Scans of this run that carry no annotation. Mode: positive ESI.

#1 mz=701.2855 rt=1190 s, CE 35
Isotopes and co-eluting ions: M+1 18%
335.2246 → 29
360.9364 → 83
530.1290 → 54
530.8284 → 100
551.0233 → 82
553.5464 → 94
556.5070 → 22
571.5345 → 68
596.8493 → 46
610.7154 → 12
625.1198 → 14
634.3959 → 18
655.3433 → 22
682.9649 → 40

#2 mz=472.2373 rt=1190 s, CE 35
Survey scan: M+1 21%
134.0737 → 27
182.0093 → 9
248.8437 → 5
258.8800 → 50
265.0046 → 41
265.7893 → 14
288.7253 → 11
293.9709 → 100
298.2747 → 7
307.9691 → 8
311.7584 → 96
312.3828 → 4
324.9816 → 4
340.1996 → 16
341.3325 → 25
343.0283 → 21
346.4067 → 53
360.2444 → 3
368.9936 → 30
369.7346 → 10
375.1353 → 17
398.3136 → 13
409.1332 → 40
430.1568 → 13
438.7459 → 17
456.3755 → 78
457.1129 → 10

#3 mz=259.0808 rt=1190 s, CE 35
97.0729 → 6
127.0006 → 3
129.9731 → 100
133.0135 → 2
143.1113 → 2
147.0485 → 2
156.8909 → 3
169.0610 → 3
174.9922 → 6
183.0850 → 18
185.0892 → 6
191.1476 → 2
201.1026 → 2
203.2156 → 3
211.2671 → 3
212.9116 → 4
215.1335 → 3
217.8389 → 15
223.0614 → 3
231.1397 → 8
241.0279 → 19

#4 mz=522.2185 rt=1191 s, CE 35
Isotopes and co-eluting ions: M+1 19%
164.9585 → 15
182.0010 → 100
313.7555 → 5
325.0653 → 10
343.1573 → 3
352.1167 → 3
504.4359 → 2

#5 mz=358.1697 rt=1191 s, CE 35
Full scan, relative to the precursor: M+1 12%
114.8842 → 6
116.1038 → 3
208.8710 → 8
209.9802 → 7
226.9889 → 6
258.8152 → 25
259.9025 → 32
294.0087 → 7
294.9389 → 44
295.9216 → 100
313.0688 → 9
340.2738 → 20
341.0847 → 37
342.0251 → 42

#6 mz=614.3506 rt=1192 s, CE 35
273.8331 → 14
356.3120 → 6
406.4189 → 31
411.1564 → 9
442.9906 → 100
443.6714 → 65
450.2707 → 46
451.8212 → 19
466.2480 → 21
481.7083 → 12
517.1530 → 14
550.3666 → 10
551.2800 → 35
567.4774 → 20
571.7758 → 30
579.9407 → 36
597.5899 → 10

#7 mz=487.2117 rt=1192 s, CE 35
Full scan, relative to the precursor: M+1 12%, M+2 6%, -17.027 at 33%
148.0652 → 100
167.1281 → 6
231.1393 → 32
248.2515 → 3
249.1644 → 39
250.8801 → 5
266.0642 → 3
280.1906 → 5
317.8489 → 29
356.2618 → 11
359.0087 → 5
359.9952 → 22
365.1493 → 5
373.3839 → 11
390.3341 → 15
398.0662 → 7
400.1244 → 4
406.9417 → 17
413.9795 → 7
425.1004 → 18
431.4522 → 6
432.2565 → 5
442.3237 → 17
453.0919 → 6

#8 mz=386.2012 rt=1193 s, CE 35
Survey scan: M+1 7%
114.8371 → 7
123.0248 → 10
127.0810 → 6
144.9220 → 3
158.8999 → 14
178.1533 → 23
204.0733 → 11
219.2531 → 11
238.2999 → 11
258.1188 → 22
259.0233 → 23
272.1223 → 32
288.3062 → 5
294.1815 → 21
294.9855 → 89
323.2545 → 4
324.0161 → 17
327.1207 → 8
328.0043 → 9
338.2707 → 7
349.2939 → 9
366.0777 → 34
368.0216 → 100
368.9786 → 46

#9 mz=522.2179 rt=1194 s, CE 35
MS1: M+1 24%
164.9618 → 17
182.0794 → 100
314.2382 → 4
325.1561 → 6
342.8020 → 5
352.2819 → 3
504.1868 → 3

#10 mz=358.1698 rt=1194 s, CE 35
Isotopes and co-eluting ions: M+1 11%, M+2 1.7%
115.0096 → 6
115.9868 → 4
163.0977 → 4
178.8394 → 5
208.8799 → 7
209.9736 → 10
227.0834 → 3
242.1889 → 3
259.1527 → 5
259.8468 → 39
268.8986 → 2
294.3035 → 25
295.0366 → 72
296.0572 → 100
313.0367 → 13
340.2949 → 29
341.0104 → 57
341.8510 → 47

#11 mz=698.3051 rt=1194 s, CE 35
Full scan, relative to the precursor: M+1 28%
429.3631 → 18
491.0601 → 36
494.8628 → 12
527.1193 → 34
551.0133 → 28
553.1397 → 13
595.1068 → 100
608.7862 → 47
653.0681 → 25
675.5049 → 9
680.9233 → 27
683.3150 → 27

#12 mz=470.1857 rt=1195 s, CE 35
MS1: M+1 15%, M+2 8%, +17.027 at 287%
215.8515 → 11
240.0708 → 38
258.8903 → 85
260.2061 → 55
261.2191 → 43
262.0493 → 100
287.7099 → 17
292.1385 → 51
295.2740 → 55
337.4009 → 15
338.0320 → 90
342.1827 → 24
364.8558 → 28
365.9787 → 14
369.3292 → 56
370.4116 → 41
380.4124 → 21
395.2707 → 28
404.3797 → 20
423.7863 → 87
426.3356 → 26
452.1817 → 15

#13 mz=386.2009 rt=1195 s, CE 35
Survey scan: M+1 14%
114.9389 → 58
133.0478 → 21
134.0044 → 16
146.1579 → 20
153.1749 → 5
177.9235 → 5
186.9778 → 13
201.1153 → 5
208.9564 → 4
212.1445 → 12
254.2648 → 12
258.8318 → 100
266.9966 → 4
274.3248 → 20
281.1409 → 11
295.0247 → 89
300.8991 → 20
302.0559 → 27
306.1353 → 10
310.8760 → 8
315.2026 → 14
331.3593 → 26
333.9265 → 12
345.1335 → 18
351.0086 → 9
366.3687 → 49
369.4196 → 30
371.2854 → 14

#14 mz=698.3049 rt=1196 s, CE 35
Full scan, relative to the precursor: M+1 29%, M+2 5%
346.9588 → 27
468.1474 → 68
506.1665 → 100
537.1998 → 63
564.7524 → 99
661.2122 → 95
680.6443 → 27

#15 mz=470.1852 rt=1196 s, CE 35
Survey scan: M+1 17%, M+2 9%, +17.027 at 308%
254.1517 → 8
262.0088 → 48
295.1740 → 20
295.9449 → 13
301.9243 → 10
317.9778 → 18
320.3453 → 4
337.9950 → 56
341.1324 → 30
344.7074 → 15
359.2454 → 9
374.2953 → 6
379.1874 → 20
379.9874 → 14
382.1227 → 6
389.9110 → 11
393.7359 → 7
397.8252 → 12
424.0625 → 100
433.9153 → 23
438.8185 → 6
440.0388 → 7
442.1007 → 15
452.1543 → 16
461.9350 → 14

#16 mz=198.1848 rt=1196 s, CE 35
67.0210 → 19
68.9200 → 49
72.0496 → 19
79.0204 → 22
80.9798 → 38
83.0533 → 100
84.8658 → 10
86.0356 → 24
93.0396 → 51
94.9592 → 40
97.0875 → 85
99.9628 → 28
107.0218 → 58
109.0923 → 18
111.0584 → 31
113.9547 → 42
120.9593 → 36
123.0419 → 10
125.0914 → 25
128.0781 → 24
135.0954 → 13
153.9829 → 10
156.1721 → 14
163.1288 → 17
170.0306 → 10
175.0452 → 11
180.0898 → 67
181.1759 → 19

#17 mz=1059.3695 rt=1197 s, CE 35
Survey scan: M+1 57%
1041.0872 → 100

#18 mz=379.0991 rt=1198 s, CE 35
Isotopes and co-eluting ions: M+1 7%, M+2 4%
129.0681 → 6
162.0367 → 7
175.2154 → 12
180.9559 → 3
232.8891 → 7
234.1485 → 9
247.1411 → 49
276.1476 → 15
280.1558 → 4
288.8842 → 19
293.1214 → 4
295.3472 → 3
298.0358 → 3
301.9365 → 4
305.0775 → 31
307.0632 → 4
322.8892 → 9
331.1083 → 4
332.2387 → 3
333.3662 → 21
338.1250 → 10
340.9389 → 3
342.8289 → 12
349.1567 → 3
354.8225 → 6
360.2216 → 5
361.1590 → 100
370.3319 → 7

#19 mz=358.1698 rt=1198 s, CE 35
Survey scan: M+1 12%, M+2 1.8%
127.0952 → 3
144.8700 → 3
162.9786 → 4
180.0490 → 7
197.9961 → 6
258.7072 → 4
259.7126 → 3
260.8952 → 3
271.0030 → 4
276.7506 → 2
288.9786 → 19
294.2382 → 9
296.1581 → 8
297.0869 → 10
307.0344 → 7
314.1093 → 4
324.7881 → 100
340.9841 → 2
342.0726 → 24
342.9310 → 61

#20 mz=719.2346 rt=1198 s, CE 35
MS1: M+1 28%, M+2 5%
276.7751 → 24
503.7120 → 36
541.2341 → 38
588.4865 → 100
589.8798 → 16
703.2663 → 77

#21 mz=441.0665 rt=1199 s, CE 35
304.8415 → 5
306.9922 → 2
311.8664 → 3
327.2683 → 5
351.3860 → 6
360.2169 → 3
367.8283 → 6
385.9545 → 4
395.1209 → 100
408.8904 → 4
412.2954 → 3
422.1916 → 7
423.3122 → 8
425.9141 → 3

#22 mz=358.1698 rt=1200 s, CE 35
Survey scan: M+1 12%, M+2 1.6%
127.0290 → 4
144.9107 → 4
162.8303 → 4
179.9897 → 6
198.0756 → 5
258.7997 → 8
259.8598 → 3
260.9615 → 2
271.2310 → 2
288.9760 → 17
294.1216 → 11
295.1489 → 7
296.0366 → 9
296.9401 → 7
306.8608 → 11
324.1618 → 12
324.8474 → 100
341.2667 → 4
342.0422 → 16
342.9360 → 82

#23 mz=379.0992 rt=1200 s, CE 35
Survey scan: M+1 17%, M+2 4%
129.1027 → 18
144.9331 → 4
217.0168 → 8
231.0909 → 6
234.0876 → 5
246.9952 → 48
248.9213 → 12
262.9637 → 10
277.2683 → 5
289.2633 → 6
295.0732 → 16
305.3047 → 67
305.9930 → 9
314.1220 → 5
316.0819 → 4
318.8050 → 12
323.1173 → 4
331.0300 → 5
333.0077 → 6
334.3141 → 6
335.3654 → 5
343.3279 → 5
344.1569 → 6
360.0666 → 13
361.0462 → 100
361.9455 → 8
363.4472 → 6
371.0028 → 15

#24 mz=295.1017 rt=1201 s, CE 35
96.8590 → 25
114.9368 → 74
127.0572 → 9
132.9677 → 26
144.9889 → 52
147.1858 → 4
162.8890 → 8
168.9973 → 10
174.9960 → 25
182.1342 → 4
193.1839 → 8
196.2263 → 3
205.0542 → 27
207.0338 → 15
214.0338 → 11
217.1543 → 14
223.0523 → 6
228.2129 → 7
228.9042 → 8
241.0840 → 30
249.0992 → 51
250.2308 → 16
252.9940 → 7
254.2509 → 6
255.0621 → 3
258.8940 → 100
274.2381 → 4
277.1458 → 64

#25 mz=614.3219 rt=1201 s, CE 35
188.9626 → 6
225.9818 → 10
290.1578 → 4
349.9667 → 23
378.1330 → 32
402.8143 → 30
424.3345 → 49
433.2507 → 6
452.2422 → 22
479.9091 → 41
512.9096 → 11
518.5422 → 30
524.1119 → 13
568.0352 → 70
585.1293 → 100
597.5573 → 12

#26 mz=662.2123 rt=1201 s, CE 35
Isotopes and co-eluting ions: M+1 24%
241.1609 → 6
257.0754 → 9
258.9391 → 27
269.2324 → 13
287.2056 → 46
302.8560 → 6
305.1863 → 97
322.6716 → 43
323.3030 → 12
347.0331 → 11
389.2571 → 39
414.8129 → 16
433.1209 → 13
450.9681 → 19
478.4269 → 57
479.1676 → 100
492.1026 → 12
496.7384 → 17
497.3770 → 6
519.1013 → 6
550.0232 → 8
557.6414 → 18
571.8828 → 16
608.9153 → 41
617.7540 → 10
626.6823 → 9
643.5344 → 8
644.6333 → 17

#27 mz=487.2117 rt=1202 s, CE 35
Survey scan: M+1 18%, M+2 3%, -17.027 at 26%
147.0786 → 100
277.0328 → 9
278.9399 → 3
287.2549 → 6
289.1998 → 9
303.3528 → 2
305.7682 → 3
307.0256 → 4
337.0159 → 4
353.1741 → 8
383.2850 → 8
385.0353 → 4
396.7516 → 40
397.8442 → 11
406.9626 → 5
414.9878 → 4
415.7527 → 4
431.3092 → 5
434.3329 → 3
441.0127 → 9
441.6714 → 3
443.2823 → 2
446.5426 → 14
469.2174 → 12

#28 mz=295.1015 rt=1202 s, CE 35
96.9559 → 23
114.9956 → 72
127.0476 → 8
132.9639 → 59
145.0499 → 54
162.9666 → 10
169.0593 → 6
174.9908 → 22
176.9249 → 3
190.1086 → 10
205.0523 → 29
205.8820 → 4
207.1208 → 5
214.0426 → 21
217.0079 → 11
223.0304 → 7
227.2025 → 5
228.2293 → 11
241.0172 → 39
249.1024 → 32
249.9989 → 12
254.0978 → 5
257.3162 → 3
259.0979 → 100
271.7127 → 3
276.2834 → 14
277.1223 → 78
278.1243 → 7

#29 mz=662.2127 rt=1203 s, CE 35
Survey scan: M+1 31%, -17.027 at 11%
223.0610 → 15
229.2056 → 11
268.9757 → 34
287.1408 → 61
303.0339 → 6
305.0496 → 91
322.3735 → 8
323.0385 → 60
333.0798 → 15
335.2250 → 8
389.1257 → 23
396.9774 → 8
398.2056 → 5
415.1223 → 13
433.0359 → 20
451.4319 → 8
461.0268 → 8
476.9023 → 6
478.9807 → 100
479.8123 → 5
480.7733 → 15
497.0490 → 5
529.7518 → 5
532.9980 → 10
554.1296 → 8
572.7410 → 10
591.2352 → 13
626.7572 → 17

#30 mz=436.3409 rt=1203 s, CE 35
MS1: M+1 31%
149.0579 → 4
307.3030 → 3
359.9413 → 2
390.9818 → 100

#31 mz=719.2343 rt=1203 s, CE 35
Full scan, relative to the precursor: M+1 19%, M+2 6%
243.8305 → 40
388.2082 → 27
397.0446 → 79
529.2321 → 94
591.8632 → 100
675.0074 → 20

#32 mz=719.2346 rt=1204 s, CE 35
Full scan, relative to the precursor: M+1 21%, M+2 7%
365.0007 → 33
508.9226 → 20
534.2690 → 100
557.0478 → 23
587.0327 → 51
588.2065 → 10
688.7283 → 69
693.4530 → 81
701.6864 → 19

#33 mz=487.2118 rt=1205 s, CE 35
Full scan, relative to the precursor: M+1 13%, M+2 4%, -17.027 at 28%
147.0990 → 100
203.9849 → 4
279.0981 → 5
300.1178 → 21
341.3087 → 4
353.0748 → 13
357.4435 → 6
365.2252 → 2
373.1499 → 3
379.6928 → 4
385.2365 → 2
397.1509 → 22
426.3673 → 6
427.4737 → 2
441.1318 → 18
443.2935 → 6
457.2756 → 6
469.1597 → 6

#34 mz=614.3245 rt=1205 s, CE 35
339.2791 → 15
395.0968 → 14
396.1257 → 53
429.0921 → 11
431.9700 → 100
444.0209 → 58
482.2143 → 45
493.3344 → 32
501.3343 → 55
522.2448 → 53
533.8967 → 95
548.9869 → 39
553.2314 → 20
554.3109 → 8
555.5995 → 20
567.9178 → 22
596.7237 → 52

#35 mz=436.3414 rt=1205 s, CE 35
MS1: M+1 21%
149.1402 → 4
260.1717 → 3
260.9044 → 3
289.2469 → 2
391.2443 → 100

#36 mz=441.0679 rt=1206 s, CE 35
198.7892 → 2
277.9763 → 3
279.3318 → 4
284.2328 → 3
293.0261 → 4
304.8033 → 3
312.0191 → 7
326.7498 → 7
350.1415 → 10
350.7593 → 3
356.7620 → 3
359.7176 → 5
386.0833 → 5
393.2512 → 5
394.1914 → 15
395.0542 → 100
395.8865 → 3
396.6681 → 2
399.8942 → 3
421.8763 → 5
423.1820 → 11

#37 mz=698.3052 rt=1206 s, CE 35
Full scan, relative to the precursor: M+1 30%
505.1205 → 34
507.9479 → 40
536.5428 → 88
608.7676 → 100
633.9955 → 95
680.1920 → 82

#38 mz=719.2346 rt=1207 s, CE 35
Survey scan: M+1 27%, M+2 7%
379.3090 → 100
419.2826 → 62
510.5555 → 18
517.6633 → 94

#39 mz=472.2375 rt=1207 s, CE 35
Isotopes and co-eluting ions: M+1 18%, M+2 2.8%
163.0084 → 5
174.0818 → 5
175.0962 → 6
210.0881 → 5
255.3168 → 16
264.0305 → 95
265.2233 → 75
291.9800 → 6
294.7270 → 8
296.2129 → 6
324.9372 → 21
330.3562 → 14
339.6689 → 11
355.8704 → 11
368.8112 → 100
369.7452 → 11
383.4099 → 19
395.2596 → 19
413.7208 → 14
419.3806 → 15
426.1195 → 16
427.1265 → 13
428.3285 → 20
434.4087 → 26
436.2236 → 6
443.1198 → 3
453.1866 → 7
456.1963 → 8

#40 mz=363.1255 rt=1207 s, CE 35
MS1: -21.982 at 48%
122.9418 → 11
197.0061 → 26
213.0149 → 10
214.9855 → 15
231.1077 → 72
234.0549 → 25
235.0968 → 13
247.0893 → 14
272.2167 → 88
273.0391 → 79
275.0441 → 41
277.1415 → 12
279.1515 → 10
281.0983 → 100
282.0259 → 45
288.2337 → 14
298.3101 → 34
299.2490 → 16
300.7902 → 17
315.0822 → 51
317.1908 → 18
320.2231 → 45
327.1340 → 63
329.0989 → 14
333.2266 → 49
343.1057 → 20
344.8263 → 100
352.0795 → 18

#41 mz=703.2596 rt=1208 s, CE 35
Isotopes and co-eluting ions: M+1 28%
253.1713 → 20
304.2577 → 12
356.9706 → 40
363.2923 → 14
365.2175 → 100
423.1520 → 23
497.2208 → 74
513.2999 → 44
523.5159 → 27
526.8812 → 46
543.1924 → 9
558.1566 → 13
632.4312 → 52
686.6739 → 45

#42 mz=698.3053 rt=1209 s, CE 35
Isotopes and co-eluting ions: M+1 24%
413.8119 → 18
441.4907 → 53
523.6772 → 12
535.7752 → 56
564.0795 → 14
566.8230 → 25
593.9902 → 100
600.3984 → 48
652.8010 → 87
655.6010 → 32
680.0036 → 49

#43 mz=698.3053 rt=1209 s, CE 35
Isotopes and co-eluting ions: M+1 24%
221.1676 → 21
227.1081 → 35
348.2204 → 14
403.2222 → 46
475.1431 → 25
508.6172 → 35
529.1112 → 30
530.1639 → 95
551.4002 → 85
602.4698 → 100
612.1029 → 23
615.6434 → 20
632.8433 → 80
654.1537 → 43
659.9946 → 69

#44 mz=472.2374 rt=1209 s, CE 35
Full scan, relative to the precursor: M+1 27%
133.1335 → 9
218.0396 → 9
223.9573 → 16
227.1073 → 12
255.1797 → 6
259.8619 → 11
264.1245 → 17
265.2557 → 100
295.1128 → 20
322.3909 → 5
326.8672 → 13
339.0325 → 14
341.0187 → 15
352.3577 → 11
369.1003 → 20
383.1543 → 54
385.6540 → 14
392.0345 → 30
395.0583 → 4
399.1530 → 15
405.9578 → 27
408.7792 → 21
426.9771 → 9
431.9161 → 4
437.0807 → 25
437.7579 → 17
445.1956 → 12
455.3159 → 69

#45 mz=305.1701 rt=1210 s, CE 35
130.0723 → 37
134.0345 → 2
182.1006 → 8
189.1751 → 100
200.0949 → 11
203.1136 → 2
210.1389 → 5
228.1205 → 9
245.1535 → 7
246.1914 → 5
259.0000 → 5
287.1457 → 7

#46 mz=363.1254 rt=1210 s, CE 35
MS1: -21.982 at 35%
154.9776 → 7
191.0950 → 7
195.1974 → 7
201.0619 → 12
217.0835 → 14
225.0970 → 7
229.1300 → 16
231.1350 → 47
232.0261 → 11
233.8062 → 11
249.1291 → 11
255.1172 → 8
260.9964 → 15
272.9323 → 89
275.1228 → 30
282.0579 → 10
287.0773 → 28
292.2117 → 6
299.1189 → 11
315.1881 → 44
315.9219 → 14
316.9321 → 29
319.3249 → 12
330.0269 → 19
333.1846 → 27
344.1076 → 20
345.0541 → 100
346.1593 → 13

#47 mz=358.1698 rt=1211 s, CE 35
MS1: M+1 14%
114.9516 → 7
162.9521 → 3
178.7918 → 3
208.8767 → 12
226.0511 → 2
240.9597 → 2
258.2372 → 8
258.8805 → 22
294.8596 → 100
340.2247 → 13
340.8346 → 32

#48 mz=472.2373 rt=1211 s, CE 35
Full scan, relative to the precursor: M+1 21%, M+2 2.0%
131.9531 → 2
144.8551 → 8
178.9268 → 2
218.1714 → 6
259.0199 → 10
264.0956 → 100
294.9631 → 50
302.1681 → 6
325.9285 → 3
339.6581 → 22
341.1058 → 10
351.1760 → 25
360.3297 → 17
377.1468 → 3
380.0979 → 5
382.0584 → 3
391.8945 → 3
395.1346 → 6
409.4174 → 9
422.3505 → 9
426.1361 → 5
427.2557 → 3
428.3529 → 3
453.3959 → 3
454.4065 → 12
455.7225 → 4

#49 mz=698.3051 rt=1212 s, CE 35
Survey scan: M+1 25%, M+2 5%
321.0896 → 36
518.4862 → 9
529.1279 → 69
530.1508 → 17
565.7943 → 49
568.2495 → 100
596.2228 → 19
628.9868 → 41
644.1990 → 32
682.1161 → 57
685.2416 → 28

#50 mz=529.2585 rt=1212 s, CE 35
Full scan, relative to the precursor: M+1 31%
365.2903 → 6
382.0555 → 3
395.0846 → 100
469.2067 → 3

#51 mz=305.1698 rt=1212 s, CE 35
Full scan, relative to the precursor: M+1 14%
115.9783 → 3
129.9824 → 40
182.0717 → 6
189.1138 → 100
200.1021 → 13
203.0705 → 3
210.0440 → 8
228.1345 → 7
245.2623 → 9
246.1883 → 5
259.1391 → 3
264.1407 → 2
287.2609 → 11

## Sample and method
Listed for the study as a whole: Petroselinum crispum, blank sample
Acquired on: LTQ-FT (Thermo Fisher Scientific)
Sample: tissue: root; organism: Petroselinum crispum; treatment: cultivation shelf grown
Study: LC-MS analysis of parsley
Accession: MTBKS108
